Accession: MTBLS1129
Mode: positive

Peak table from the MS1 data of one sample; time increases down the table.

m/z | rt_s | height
375.549 | 112 | 3.1e3
325.509 | 112 | 3.0e3
324.057 | 113 | 5.5e3
691.068 | 113 | 4.6e3
250.148 | 113 | 3.5e3
556.004 | 113 | 1.0e4
335.058 | 113 | 1.0e4
518.057 | 113 | 7.9e3
363.035 | 113 | 6.3e3
396.006 | 113 | 4.1e3
420.079 | 113 | 3.8e3
574.012 | 113 | 3.3e3
247.167 | 113 | 3.3e3
373.004 | 113 | 3.2e3
479.580 | 113 | 2.5e4
286.144 | 113 | 9.3e3
517.527 | 113 | 4.6e3
707.051 | 113 | 4.2e3
462.006 | 113 | 4.0e3
490.571 | 113 | 3.6e3
124.086 | 113 | 3.2e3
506.553 | 113 | 2.9e3
498.557 | 114 | 1.2e4
487.575 | 114 | 5.1e3
358.701 | 114 | 4.5e3
493.295 | 114 | 3.5e3
332.703 | 114 | 3.4e3
391.672 | 114 | 3.4e3
369.687 | 114 | 2.9e3
263.068 | 114 | 1.3e4
254.161 | 114 | 8.9e3
738.374 | 114 | 8.4e3
716.391 | 114 | 7.8e3
487.038 | 114 | 5.8e3
486.282 | 114 | 4.9e3
355.530 | 114 | 4.0e3
654.095 | 114 | 1.9e4
346.527 | 114 | 6.3e3
468.067 | 114 | 4.8e3
245.058 | 114 | 4.2e3
388.501 | 114 | 3.7e3
251.045 | 114 | 3.6e3
120.336 | 114 | 2.0e4
149.059 | 114 | 2.0e4
102.046 | 114 | 1.4e4
91.053 | 114 | 1.2e4
369.113 | 114 | 1.2e4
119.072 | 114 | 1.0e4
267.029 | 114 | 9.2e3
93.070 | 114 | 7.5e3
310.176 | 114 | 7.4e3
188.068 | 114 | 6.7e3
333.991 | 114 | 6.7e3
77.038 | 114 | 5.6e3
204.033 | 114 | 5.3e3
234.059 | 114 | 4.7e3
245.061 | 114 | 4.4e3
692.045 | 114 | 4.2e3
621.332 | 114 | 3.8e3
210.051 | 114 | 3.7e3
117.056 | 114 | 3.5e3
453.066 | 114 | 3.4e3
272.021 | 114 | 3.1e3
279.092 | 115 | 6.8e3
301.999 | 115 | 5.9e3
439.599 | 115 | 7.8e3
294.537 | 115 | 7.4e3
491.585 | 115 | 6.4e3
458.575 | 115 | 4.7e3
510.559 | 115 | 3.8e3
447.594 | 115 | 3.7e3
589.139 | 115 | 1.8e4
573.144 | 115 | 1.2e4
550.114 | 115 | 9.5e3
462.100 | 116 | 9.2e3
314.047 | 116 | 8.2e3
438.603 | 116 | 7.2e3
476.037 | 116 | 6.4e3
315.055 | 116 | 4.8e3
438.088 | 116 | 3.8e3
287.076 | 116 | 3.8e3
447.056 | 116 | 3.7e3
306.552 | 116 | 3.2e3
657.399 | 116 | 3.1e3
617.201 | 116 | 1.3e4
329.205 | 116 | 1.0e4
329.457 | 116 | 7.3e3
357.248 | 116 | 4.4e3
499.046 | 116 | 3.0e3
244.165 | 116 | 6.5e3
459.063 | 116 | 6.2e3
483.270 | 116 | 4.6e3
472.284 | 116 | 3.6e3
225.069 | 117 | 8.7e3
443.769 | 117 | 4.5e3
467.060 | 117 | 4.0e3
247.051 | 117 | 3.7e3
448.087 | 117 | 3.6e3
308.685 | 117 | 3.2e3
454.762 | 117 | 3.1e3
593.301 | 117 | 7.8e3
236.070 | 117 | 6.7e3
478.576 | 117 | 3.9e3
589.048 | 117 | 3.4e3
236.073 | 117 | 6.5e3
401.215 | 117 | 2.9e3
240.102 | 118 | 1.4e4
262.083 | 118 | 3.6e3
412.697 | 118 | 3.5e3
136.062 | 118 | 2.0e4
263.596 | 118 | 1.9e4
347.214 | 118 | 1.0e4
447.547 | 118 | 5.1e3
295.165 | 118 | 4.8e3
462.282 | 118 | 4.7e3
612.077 | 118 | 3.9e3
733.871 | 118 | 3.5e3
176.066 | 118 | 3.1e3
277.976 | 118 | 3.0e3
306.542 | 118 | 1.6e4
346.964 | 118 | 1.2e4
315.547 | 118 | 6.7e3
530.755 | 118 | 4.5e3
255.608 | 118 | 2.9e3
552.737 | 119 | 6.4e3
590.122 | 119 | 6.1e3
305.085 | 119 | 5.2e3
452.094 | 119 | 5.1e3
541.747 | 119 | 3.1e3
328.697 | 119 | 8.2e3
523.226 | 119 | 7.6e3
509.222 | 119 | 7.1e3
265.080 | 119 | 6.2e3
452.100 | 119 | 4.6e3
471.068 | 119 | 3.9e3
368.722 | 119 | 3.1e3
460.091 | 119 | 3.0e3
534.213 | 119 | 6.4e3
487.236 | 119 | 4.7e3
266.160 | 119 | 4.1e3
126.993 | 119 | 3.3e3
430.740 | 120 | 4.1e3
169.044 | 120 | 3.4e3
255.945 | 120 | 8.7e3
236.073 | 120 | 6.3e3
220.023 | 120 | 3.0e3
272.169 | 120 | 4.3e3
600.342 | 120 | 3.6e3
364.869 | 121 | 5.0e3
365.212 | 121 | 3.5e3
88.953 | 121 | 1.9e4
194.154 | 121 | 8.6e3
231.908 | 121 | 8.0e3
88.022 | 121 | 7.7e3
77.039 | 121 | 7.2e3
280.097 | 121 | 6.9e3
100.113 | 121 | 6.8e3
151.034 | 121 | 6.4e3
337.199 | 121 | 5.5e3
343.198 | 121 | 3.1e3
255.942 | 121 | 1.0e4
185.022 | 121 | 6.9e3
332.506 | 121 | 4.2e3
370.727 | 122 | 3.9e3
236.995 | 122 | 3.1e3
403.714 | 122 | 3.0e3
427.225 | 122 | 1.2e4
239.966 | 123 | 4.9e3
218.974 | 123 | 4.5e3
472.239 | 123 | 2.6e4
438.741 | 123 | 1.4e4
427.749 | 123 | 6.7e3
279.092 | 123 | 5.9e3
255.598 | 123 | 5.6e3
247.128 | 123 | 4.1e3
449.730 | 123 | 3.0e3
137.045 | 123 | 3.8e3
173.929 | 123 | 2.9e3
257.975 | 124 | 5.4e3
446.905 | 124 | 3.7e3
273.061 | 124 | 3.4e3
202.012 | 124 | 4.3e3
276.181 | 124 | 4.1e3
358.694 | 124 | 3.2e3
220.023 | 124 | 3.2e3
395.906 | 125 | 3.5e3
477.597 | 125 | 3.2e3
513.095 | 125 | 2.9e3
427.141 | 125 | 9.4e3
236.999 | 125 | 3.6e3
405.158 | 125 | 3.4e3
255.945 | 126 | 1.0e4
172.071 | 126 | 5.2e3
302.192 | 126 | 3.3e3
220.117 | 127 | 2.5e4
195.121 | 127 | 1.2e4
219.108 | 127 | 5.2e3
138.541 | 127 | 3.8e3
117.038 | 127 | 3.7e3
299.091 | 127 | 3.1e3
233.077 | 127 | 8.5e3
242.097 | 127 | 7.0e3
424.722 | 127 | 3.6e3
129.537 | 127 | 3.3e3
242.100 | 127 | 6.4e3
154.990 | 127 | 5.5e3
348.171 | 127 | 4.1e3
150.051 | 127 | 3.4e3
449.208 | 127 | 4.2e3
252.071 | 128 | 1.1e4
255.942 | 128 | 1.0e4
300.691 | 129 | 3.6e3
247.128 | 129 | 1.3e4
450.263 | 129 | 4.8e3
351.562 | 129 | 3.8e3
406.200 | 129 | 2.8e3
236.070 | 129 | 5.3e3
501.142 | 129 | 4.4e3
407.175 | 130 | 3.5e3
431.534 | 130 | 1.1e4
635.802 | 130 | 6.0e3
118.122 | 130 | 5.0e3
70.012 | 130 | 4.6e3
485.253 | 130 | 3.7e3
624.816 | 130 | 3.1e3
506.462 | 130 | 4.1e3
506.263 | 130 | 3.1e3
390.206 | 131 | 4.4e3
218.974 | 131 | 4.0e3
169.045 | 131 | 3.9e3
329.192 | 131 | 3.2e3
167.551 | 131 | 3.8e3
408.884 | 132 | 4.2e3
201.042 | 132 | 6.1e3
389.238 | 132 | 5.1e3
207.109 | 132 | 3.7e3
257.975 | 132 | 5.6e3
98.535 | 132 | 3.0e3
446.260 | 133 | 4.5e3
236.999 | 133 | 3.8e3
403.563 | 133 | 3.3e3
228.100 | 133 | 6.9e3
593.328 | 133 | 3.1e3
384.184 | 134 | 3.2e3
527.252 | 134 | 2.9e3
365.212 | 134 | 2.1e4
485.357 | 134 | 1.4e4
243.181 | 134 | 6.2e3
391.190 | 134 | 5.0e3
255.942 | 135 | 1.2e4
402.189 | 135 | 3.0e3
380.209 | 135 | 5.6e3
139.017 | 136 | 8.0e3
218.151 | 136 | 6.6e3
476.759 | 136 | 6.2e3
462.224 | 136 | 6.0e3
318.177 | 136 | 5.8e3
373.722 | 136 | 5.3e3
318.173 | 137 | 4.5e3
454.737 | 137 | 3.8e3
255.942 | 137 | 1.1e4
272.933 | 138 | 7.2e3
277.103 | 138 | 4.8e3
636.295 | 138 | 3.2e3
340.682 | 138 | 3.0e3
239.149 | 138 | 1.4e4
136.061 | 138 | 5.4e3
201.109 | 138 | 4.7e3
298.095 | 138 | 1.6e4
330.199 | 138 | 5.6e3
544.060 | 138 | 4.7e3
230.138 | 138 | 4.4e3
571.057 | 138 | 3.0e3
588.569 | 138 | 3.0e3
353.219 | 138 | 2.9e3
477.255 | 138 | 9.3e3
543.810 | 138 | 4.2e3
364.956 | 138 | 3.6e3
588.818 | 138 | 3.3e3
358.112 | 138 | 3.0e3
571.309 | 138 | 2.9e3
255.945 | 139 | 1.2e4
569.320 | 139 | 9.7e3
187.121 | 139 | 6.2e3
568.743 | 139 | 4.6e3
129.979 | 139 | 3.5e3
375.185 | 139 | 3.1e3
147.035 | 139 | 3.1e3
569.068 | 139 | 7.9e3
557.754 | 139 | 3.8e3
551.561 | 139 | 3.4e3
448.239 | 139 | 2.9e3
434.569 | 140 | 6.8e3
229.155 | 140 | 8.7e3
302.194 | 140 | 2.8e3
622.074 | 140 | 1.9e4
159.091 | 140 | 1.7e4
132.080 | 140 | 1.6e4
117.056 | 140 | 1.5e4
115.053 | 140 | 1.3e4
289.049 | 140 | 1.3e4
178.132 | 140 | 1.1e4
130.064 | 140 | 9.7e3
188.318 | 140 | 9.6e3
227.078 | 140 | 8.8e3
142.065 | 140 | 8.2e3
443.246 | 140 | 8.0e3
631.816 | 140 | 6.7e3
145.084 | 140 | 6.4e3
306.039 | 140 | 5.6e3
505.653 | 140 | 5.0e3
373.002 | 140 | 4.7e3
632.063 | 140 | 4.1e3
160.074 | 140 | 3.9e3
829.097 | 140 | 3.1e3
498.063 | 141 | 1.5e4
497.864 | 141 | 1.1e4
498.262 | 141 | 1.0e4
622.828 | 141 | 9.6e3
442.994 | 141 | 8.9e3
498.465 | 141 | 4.9e3
631.570 | 141 | 4.5e3
505.453 | 141 | 4.4e3
590.990 | 141 | 4.4e3
505.854 | 141 | 4.0e3
452.479 | 141 | 3.5e3
590.316 | 141 | 1.5e4
329.196 | 141 | 3.9e3
439.240 | 141 | 1.0e4
590.060 | 141 | 8.6e3
654.341 | 141 | 4.9e3
567.091 | 141 | 4.4e3
416.248 | 141 | 4.3e3
366.186 | 141 | 4.2e3
590.810 | 141 | 3.6e3
523.674 | 141 | 3.4e3
472.652 | 141 | 3.1e3
708.362 | 142 | 7.7e3
708.111 | 142 | 5.4e3
472.451 | 142 | 4.7e3
566.691 | 142 | 4.7e3
640.084 | 142 | 4.5e3
236.073 | 142 | 3.7e3
654.090 | 142 | 3.5e3
529.274 | 142 | 3.0e3
566.894 | 142 | 5.9e3
639.833 | 142 | 3.4e3
472.248 | 142 | 3.4e3
378.639 | 142 | 4.8e3
485.238 | 142 | 3.0e3
577.263 | 143 | 7.0e3
405.603 | 143 | 5.3e3
475.253 | 143 | 2.0e4
475.503 | 143 | 1.9e4
484.993 | 143 | 7.1e3
484.741 | 143 | 6.9e3
281.113 | 143 | 4.7e3
114.091 | 143 | 4.5e3
645.982 | 143 | 3.1e3
718.378 | 143 | 3.1e3
633.331 | 143 | 1.3e4
658.837 | 143 | 6.4e3
682.039 | 143 | 4.9e3
476.005 | 143 | 4.9e3
435.233 | 143 | 4.4e3
435.485 | 143 | 3.6e3
532.781 | 143 | 3.0e3
448.250 | 144 | 9.5e3
692.044 | 144 | 5.8e3
443.487 | 144 | 5.4e3
873.514 | 144 | 3.5e3
594.809 | 144 | 3.0e3
255.945 | 144 | 1.1e4
459.243 | 144 | 8.1e3
509.606 | 144 | 7.1e3
456.236 | 144 | 7.0e3
443.237 | 144 | 5.4e3
590.982 | 144 | 4.2e3
419.893 | 144 | 3.8e3
565.047 | 144 | 3.2e3
507.515 | 144 | 3.0e3
564.791 | 144 | 3.0e3
412.561 | 144 | 2.9e3
488.727 | 145 | 5.7e3
561.285 | 145 | 4.8e3
472.925 | 145 | 4.6e3
522.779 | 145 | 4.2e3
236.070 | 145 | 3.9e3
261.143 | 145 | 9.1e3
329.694 | 145 | 3.5e3
411.812 | 145 | 3.2e3
384.770 | 145 | 5.2e3
442.555 | 145 | 3.6e3
89.506 | 145 | 2.9e3
420.455 | 146 | 8.6e3
378.631 | 146 | 8.4e3
718.310 | 146 | 8.2e3
487.260 | 146 | 6.4e3
560.271 | 146 | 5.9e3
821.429 | 146 | 3.8e3
